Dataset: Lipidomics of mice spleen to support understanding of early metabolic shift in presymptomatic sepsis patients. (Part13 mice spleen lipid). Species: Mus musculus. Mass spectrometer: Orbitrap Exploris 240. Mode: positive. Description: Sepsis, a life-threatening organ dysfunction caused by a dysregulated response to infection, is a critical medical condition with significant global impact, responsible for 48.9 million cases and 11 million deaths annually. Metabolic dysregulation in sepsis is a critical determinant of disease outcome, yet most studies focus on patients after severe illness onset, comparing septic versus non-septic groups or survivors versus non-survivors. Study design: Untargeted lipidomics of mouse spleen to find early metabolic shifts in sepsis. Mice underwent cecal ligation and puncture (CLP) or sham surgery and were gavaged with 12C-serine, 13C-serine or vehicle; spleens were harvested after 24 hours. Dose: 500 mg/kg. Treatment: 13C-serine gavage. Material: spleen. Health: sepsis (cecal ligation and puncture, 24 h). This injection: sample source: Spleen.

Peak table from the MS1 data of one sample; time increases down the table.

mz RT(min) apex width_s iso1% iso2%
1164.285 12.34 3.6e5 12 77 47
834.259 12.39 7.9e5 16 80 68
940.283 12.49 5.4e5 12 - -
668.263 12.51 2.4e6 11 60 43
938.284 12.51 6.5e5 10 - -
892.387 12.51 5.2e5 5 - -
925.327 12.51 4.2e5 12 46 -
1010.325 12.51 4.0e5 9 101 101
728.559 12.53 2.2e6 12 50 18
299.062 12.53 6.2e5 14 - -
756.582 12.53 4.1e5 12 - -
425.311 12.53 3.6e5 9 - -
833.651 12.54 1.3e6 10 56 18
1075.233 12.54 4.7e5 12 56 -
811.606 12.54 4.1e5 12 - -
811.603 12.54 4.0e5 21 - -
734.606 12.54 3.9e5 11 - -
941.285 12.54 3.6e5 10 53 -
939.285 12.55 5.6e5 12 - -
655.471 12.55 5.2e5 9 39 -
1073.237 12.56 6.8e5 12 - -
915.229 12.56 4.8e5 14 - -
639.496 12.57 6.4e5 9 45 -
634.541 12.57 6.2e5 11 53 -
754.575 12.58 3.0e6 12 44 -
934.340 12.58 1.5e6 12 87 67
810.598 12.58 1.3e6 16 - -
933.324 12.58 1.1e6 12 - -
355.070 12.58 7.5e5 12 34 23
894.205 12.58 5.4e5 9 - -
359.028 12.58 4.7e5 11 26 -
948.361 12.59 2.8e6 11 93 86
1100.266 12.59 1.6e6 11 93 98
1072.235 12.59 7.2e5 14 - -
815.213 12.59 6.9e5 11 - -
919.310 12.59 6.7e5 10 - -
816.215 12.59 6.2e5 10 77 42
1074.233 12.59 6.2e5 15 - -
202.078 12.60 2.1e6 13 13 -
786.657 12.60 8.8e5 14 35 -
914.232 12.60 7.3e5 14 - -
203.086 12.60 4.0e5 12 - -
1086.247 12.60 4.0e5 11 97 103
824.653 12.61 3.7e5 15 - -
900.295 12.61 3.6e5 10 - -
785.654 12.63 1.9e6 14 - -
964.301 12.68 1.9e6 10 80 74
780.591 12.69 5.9e5 14 56 -
990.188 12.75 5.7e5 11 - -
1044.298 12.76 2.3e6 13 49 18
992.185 12.76 4.7e5 11 - -
1017.265 12.78 6.5e5 13 - -
990.238 12.80 8.9e5 14 28 -
741.195 12.81 2.4e6 10 69 49
818.279 12.81 2.2e6 12 77 66
718.295 12.82 4.4e5 13 38 19
818.565 12.84 5.9e5 13 58 -
660.554 12.86 6.3e5 16 50 15
610.541 12.86 3.8e5 12 - -
668.263 12.92 3.7e5 11 64 -
639.640 12.94 3.7e5 13 52 -
566.551 12.95 1.0e6 12 43 14
548.540 12.97 6.0e5 12 - -
588.533 12.98 5.7e5 12 41 -
864.648 12.99 1.5e6 16 54 19
838.633 12.99 1.3e6 16 60 -
1005.167 13.05 2.1e6 7 87 87
989.187 13.05 1.2e6 7 - -
1026.283 13.06 2.9e6 7 100 92
969.209 13.06 1.3e6 7 - -
877.160 13.06 5.4e5 5 70 73
991.186 13.07 1.7e6 7 64 34
990.187 13.07 1.5e6 6 - -
967.211 13.07 1.2e6 7 - -
798.637 13.07 4.1e5 12 - -
1010.252 13.07 3.5e5 9 - -
1015.267 13.08 3.5e6 8 57 25
1086.249 13.08 7.0e5 8 - -
1088.249 13.08 6.7e5 8 69 37
730.575 13.08 6.3e5 8 44 -
1011.252 13.08 4.4e5 9 - -
720.555 13.08 3.9e5 6 44 -
1065.133 13.08 3.8e5 6 98 95
1072.234 13.09 1.9e6 6 86 83
908.239 13.10 3.6e6 6 78 68
723.533 13.10 4.8e5 6 - -
785.653 13.10 3.9e5 8 54 -
1192.316 13.13 1.9e6 9 77 -
638.572 13.13 7.8e5 5 50 -
1162.291 13.13 6.2e5 5 - -
1119.223 13.13 5.6e5 6 96 67
1176.293 13.13 5.2e5 5 102 103
766.575 13.13 4.5e5 6 - -
468.390 13.13 3.7e5 8 - -
575.503 13.13 3.5e5 4 - -
631.470 13.14 2.7e6 5 41 -
1311.250 13.14 1.2e6 4 92 76
1254.187 13.14 9.3e5 5 120 -
1310.250 13.14 9.0e5 4 - -
1058.258 13.14 8.6e5 5 - -
1163.289 13.14 7.6e5 5 99 68
952.262 13.14 5.0e5 3 - -
652.588 13.14 5.0e5 4 - -
953.264 13.14 5.0e5 3 - -
780.583 13.14 4.0e5 4 - -
823.603 13.14 3.9e5 3 - -
966.316 13.14 3.8e5 5 - -
811.601 13.14 3.8e5 5 - -
651.145 13.15 2.7e6 5 58 45
834.257 13.15 1.7e6 5 - -
835.258 13.15 1.5e6 4 74 40
802.285 13.15 1.5e6 3 79 56
795.182 13.15 1.3e6 3 - -
722.528 13.15 8.3e5 6 - -
797.184 13.15 8.2e5 3 - -
764.570 13.15 4.9e5 5 - -
1224.251 13.15 4.6e5 3 - -
732.544 13.15 4.2e5 3 - -
1195.313 13.15 3.9e5 5 - -
685.206 13.15 3.6e5 5 56 -
824.652 13.16 3.2e6 7 50 -
778.575 13.16 2.5e6 5 - -
800.271 13.16 7.7e5 3 - -
526.431 13.16 7.0e5 6 - -
681.483 13.16 6.2e5 7 - -
791.580 13.17 1.3e6 2 - -
389.397 13.17 1.2e6 17 - -
1057.287 13.18 2.4e6 4 - -
225.043 13.18 1.8e6 5 - -
890.660 13.18 1.7e6 6 - -
776.197 13.18 1.4e6 7 - -
726.534 13.18 8.7e5 5 - -
1075.427 13.19 4.1e6 4 - -
1099.321 13.19 4.1e6 5 - -
840.649 13.19 4.0e6 8 59 -
285.010 13.19 3.7e6 4 - -
1073.547 13.19 3.0e6 3 - -
268.081 13.19 2.0e6 4 - -
1072.546 13.19 2.0e6 3 - -
415.037 13.19 2.0e6 3 - -
268.331 13.19 1.9e6 4 - -
268.581 13.19 1.8e6 5 - -
429.088 13.19 1.7e6 5 - -
803.589 13.19 1.6e6 6 - -
821.603 13.19 1.6e6 8 - -
268.323 13.19 1.5e6 3 - -
799.591 13.19 1.5e6 14 - -
445.120 13.19 1.5e6 6 - -
268.830 13.19 1.4e6 4 - -
801.589 13.19 1.3e6 12 - -
299.062 13.20 4.4e6 5 - -
1073.111 13.20 3.6e6 5 - -
1086.322 13.20 2.5e6 5 73 84
371.101 13.20 1.9e6 5 - -
769.558 13.20 1.8e6 7 51 -
754.576 13.20 1.6e6 7 - -
308.026 13.20 1.6e6 4 - -
1098.321 13.20 1.5e6 4 - -
740.546 13.20 1.4e6 5 - -
756.634 13.20 1.3e6 5 - -
765.063 13.20 1.3e6 5 - -
759.564 13.20 1.2e6 8 - -
1194.312 13.20 1.2e6 9 - -
783.576 13.20 8.7e5 7 - -
805.216 13.21 2.7e6 4 - -
768.553 13.21 2.2e6 6 - -
808.594 13.21 8.3e5 15 - -
745.548 13.22 1.1e6 6 - -
1026.283 13.23 4.3e6 5 102 90
834.257 13.23 2.3e6 5 78 71
877.305 13.23 2.2e6 3 88 -
850.669 13.23 1.7e6 4 64 -
752.557 13.23 1.6e6 3 57 -
596.597 13.23 1.3e6 5 - -
592.567 13.23 1.2e6 3 - -
832.610 13.23 1.2e6 5 - -
890.320 13.23 9.9e5 3 - -
819.853 13.23 9.3e5 3 - -
834.485 13.23 6.4e5 5 - -
624.237 13.24 3.8e6 3 54 43
876.303 13.24 2.3e6 3 - -
772.584 13.24 2.1e6 9 58 -
664.588 13.24 1.8e6 4 45 -
678.604 13.24 1.4e6 3 - -
818.098 13.24 1.3e6 4 - -
808.968 13.24 1.1e6 3 - -
812.595 13.24 1.1e6 5 - -
814.100 13.24 6.5e5 9 - -
845.369 13.24 5.4e5 6 - -
766.234 13.26 1.1e6 6 150 -
640.564 13.26 1.0e6 3 - -
892.658 13.26 7.5e5 6 - -
796.212 13.26 5.5e5 7 - -
618.582 13.27 1.6e6 5 45 -
1161.233 13.27 9.6e5 3 - -
808.843 13.27 8.2e5 3 - -
767.577 13.27 7.2e5 3 - -
816.099 13.27 7.1e5 6 - -
836.616 13.27 7.0e5 5 - -
803.714 13.27 6.7e5 3 - -
1106.173 13.27 5.9e5 3 - -
821.727 13.27 5.2e5 4 - -
815.976 13.27 5.1e5 5 - -
1104.177 13.27 4.9e5 3 - -
799.669 13.28 4.5e6 5 60 13
780.591 13.28 3.1e6 5 51 -
779.244 13.28 9.1e5 9 - -
823.228 13.28 7.6e5 5 - -
839.743 13.28 6.9e5 4 - -
798.088 13.28 6.9e5 4 - -
863.633 13.28 6.8e5 7 - -
746.606 13.28 6.8e5 7 - -
843.370 13.28 6.7e5 10 - -
846.998 13.28 5.9e5 6 - -
1296.344 13.29 1.7e6 4 110 -
785.581 13.29 1.1e6 6 - -
790.584 13.29 9.1e5 7 - -
766.343 13.29 6.0e5 4 - -
779.457 13.29 5.4e5 3 - -
927.688 13.29 5.4e5 11 - -
1154.851 13.29 5.3e5 8 - -
776.077 13.29 5.1e5 7 - -
773.654 13.30 3.0e6 5 56 -
796.585 13.30 1.8e6 5 62 50
822.602 13.30 1.7e6 5 78 -
792.583 13.30 1.4e6 8 - -
859.630 13.30 6.6e5 7 - -
856.129 13.30 6.2e5 6 - -
696.650 13.30 6.1e5 10 - -
792.086 13.30 6.0e5 6 - -
836.115 13.30 5.9e5 5 - -
826.731 13.30 5.4e5 5 - -
850.619 13.30 5.4e5 5 - -
794.336 13.30 5.3e5 4 - -
759.226 13.30 5.0e5 3 - -
826.609 13.30 4.8e5 8 136 -
782.243 13.30 4.7e5 8 - -
991.240 13.30 4.7e5 3 - -
797.962 13.30 4.1e5 3 - -
917.673 13.30 4.1e5 5 - -
797.839 13.30 4.0e5 7 - -
813.684 13.31 4.6e6 5 47 17
776.617 13.31 1.6e6 5 54 -
1223.326 13.31 1.3e6 4 104 74
1222.325 13.31 1.0e6 4 - -
846.622 13.31 9.4e5 6 - -
761.559 13.31 7.6e5 6 - -
772.459 13.31 7.6e5 8 - -
810.472 13.31 7.5e5 7 - -
777.462 13.31 7.0e5 8 - -
805.097 13.31 6.9e5 12 - -
766.452 13.31 6.8e5 7 - -
834.117 13.31 5.9e5 10 - -
780.908 13.31 5.4e5 6 - -
852.260 13.31 5.4e5 14 - -
783.910 13.31 5.0e5 5 - -
844.998 13.31 5.0e5 5 - -
771.234 13.31 5.0e5 3 - -
1125.833 13.31 4.8e5 5 - -
1118.223 13.31 4.5e5 6 - -
1169.366 13.31 4.2e5 3 - -
808.667 13.32 4.5e6 4 54 21
830.650 13.32 4.0e6 4 63 17
536.613 13.32 2.9e6 3 32 -
806.602 13.32 1.4e6 6 - -
819.604 13.32 9.9e5 8 - -
788.578 13.32 8.5e5 4 96 -
759.673 13.32 7.3e5 5 - -
819.725 13.32 6.4e5 4 - -
841.368 13.32 6.3e5 7 - -
1236.261 13.32 6.1e5 21 - -
806.480 13.32 6.0e5 4 - -
780.796 13.32 6.0e5 5 - -
784.580 13.32 5.7e5 11 - -
1119.223 13.32 5.7e5 6 94 -
804.928 13.32 5.5e5 5 - -
950.706 13.32 5.3e5 8 - -
874.671 13.32 5.3e5 5 - -
849.597 13.32 4.9e5 3 - -
766.010 13.32 4.4e5 7 - -
812.100 13.32 4.3e5 4 - -
824.653 13.33 2.0e6 5 59 -
681.484 13.33 9.5e5 21 - -
792.138 13.33 7.7e5 5 - -
788.698 13.33 7.2e5 5 - -
791.916 13.33 7.1e5 6 - -
777.575 13.33 7.0e5 8 - -
801.470 13.33 6.2e5 8 - -
814.482 13.33 5.3e5 3 - -
793.584 13.33 5.3e5 5 - -
877.646 13.33 5.3e5 5 - -
1255.189 13.33 5.2e5 16 - -
779.129 13.33 4.6e5 3 - -
857.754 13.33 4.0e5 5 - -
854.253 13.33 3.9e5 3 - -
780.685 13.33 3.8e5 5 - -
1183.874 13.33 3.7e5 3 - -
662.572 13.34 8.8e5 3 - -
982.259 13.34 7.8e5 3 - -
796.696 13.34 6.1e5 6 - -
801.703 13.34 6.1e5 4 - -
888.652 13.34 5.1e5 8 - -
795.256 13.34 4.8e5 7 - -
974.125 13.34 4.7e5 7 - -
1310.252 13.34 4.6e5 9 117 -
796.809 13.34 4.5e5 5 - -
644.598 13.35 1.9e6 4 51 -
610.540 13.35 1.6e6 5 39 -
666.580 13.35 1.2e6 4 42 -
605.585 13.35 1.0e6 4 - -
626.514 13.35 6.1e5 3 - -
787.134 13.35 5.9e5 3 - -
782.575 13.35 4.7e5 4 - -
626.587 13.35 4.5e5 3 - -
869.642 13.35 3.8e5 5 - -
1224.248 13.36 8.2e5 14 - -
817.604 13.36 8.0e5 10 - -
835.617 13.36 6.9e5 6 - -
824.279 13.36 6.2e5 7 94 -
754.780 13.36 4.8e5 5 - -
997.141 13.36 4.0e5 7 - -
828.491 13.36 3.6e5 7 - -
892.298 13.37 1.5e6 4 87 73
965.302 13.37 1.1e6 3 - -
775.574 13.37 9.8e5 5 - -
938.267 13.37 9.5e5 4 - -
964.301 13.37 8.9e5 3 - -
936.269 13.37 8.4e5 4 78 -
1256.185 13.37 8.0e5 10 - -
950.285 13.37 6.9e5 3 - -
828.651 13.37 6.9e5 8 55 -
786.582 13.37 6.7e5 7 - -
848.617 13.37 6.6e5 3 - -
863.140 13.37 6.4e5 6 - -
833.608 13.37 6.2e5 5 - -
997.541 13.37 4.7e5 6 - -
962.716 13.37 4.7e5 7 - -
985.530 13.37 4.3e5 6 - -
785.247 13.37 4.2e5 7 - -
843.121 13.37 3.6e5 4 115 -
1049.154 13.39 1.9e6 5 - -
565.567 13.39 1.6e6 7 39 -
638.656 13.39 1.3e6 8 45 -
864.638 13.39 6.5e5 3 - -
788.467 13.39 6.0e5 6 - -
777.237 13.39 4.9e5 7 - -
853.631 13.39 3.8e5 4 - -
1197.220 13.40 4.4e6 20 - -
802.632 13.40 2.7e6 6 50 -
1162.284 13.40 1.7e6 7 - -
1027.180 13.40 1.2e6 5 94 92
844.647 13.40 9.7e5 10 62 -
1132.273 13.40 9.6e5 5 97 -
1196.310 13.40 7.5e5 6 - -
1008.949 13.40 4.7e5 6 - -
1169.866 13.40 4.0e5 5 - -
819.490 13.40 3.7e5 5 - -
758.222 13.41 4.5e6 3 - -
1086.250 13.41 4.4e6 6 99 94
759.223 13.41 3.5e6 4 69 36
1194.314 13.41 3.1e6 6 - -
1050.154 13.41 2.9e6 5 98 74
1065.133 13.41 1.8e6 5 101 110
1166.281 13.41 7.8e5 7 - -
1020.357 13.41 5.5e5 5 - -
791.584 13.41 5.2e5 4 - -
1071.218 13.41 5.0e5 5 - -
985.730 13.41 4.7e5 8 - -
892.672 13.41 4.7e5 6 - -
841.653 13.41 4.6e5 5 - -
1099.217 13.41 4.1e5 4 - -
804.590 13.42 3.4e6 4 46 -
799.669 13.42 2.9e6 5 56 -
802.572 13.42 2.1e6 4 - -
938.126 13.42 9.6e5 3 60 -
800.268 13.42 9.3e5 4 - -
1255.281 13.42 9.1e5 15 - -
937.126 13.42 7.3e5 4 - -
1020.557 13.42 6.3e5 5 - -
824.556 13.42 6.0e5 4 - -
770.605 13.42 5.3e5 6 - -
886.526 13.42 4.9e5 3 - -
794.312 13.42 4.8e5 7 65 -
788.617 13.42 3.7e5 10 - -
1198.218 13.43 3.1e6 20 45 22
802.268 13.43 8.1e5 3 - -
801.269 13.43 7.9e5 4 - -
671.224 13.43 7.2e5 3 - -
1032.168 13.43 6.7e5 5 - -
667.528 13.43 6.4e5 7 - -
1256.678 13.43 4.8e5 6 101 -
1043.574 13.43 4.4e5 5 - -
1148.311 13.43 3.9e5 3 107 101
826.569 13.43 3.7e5 3 - -
649.517 13.44 3.4e6 3 48 11
665.491 13.44 1.9e6 3 44 -
708.512 13.44 1.8e6 22 - -
627.535 13.44 1.5e6 3 42 -
670.222 13.44 9.8e5 4 - -
818.194 13.44 8.4e5 3 - -
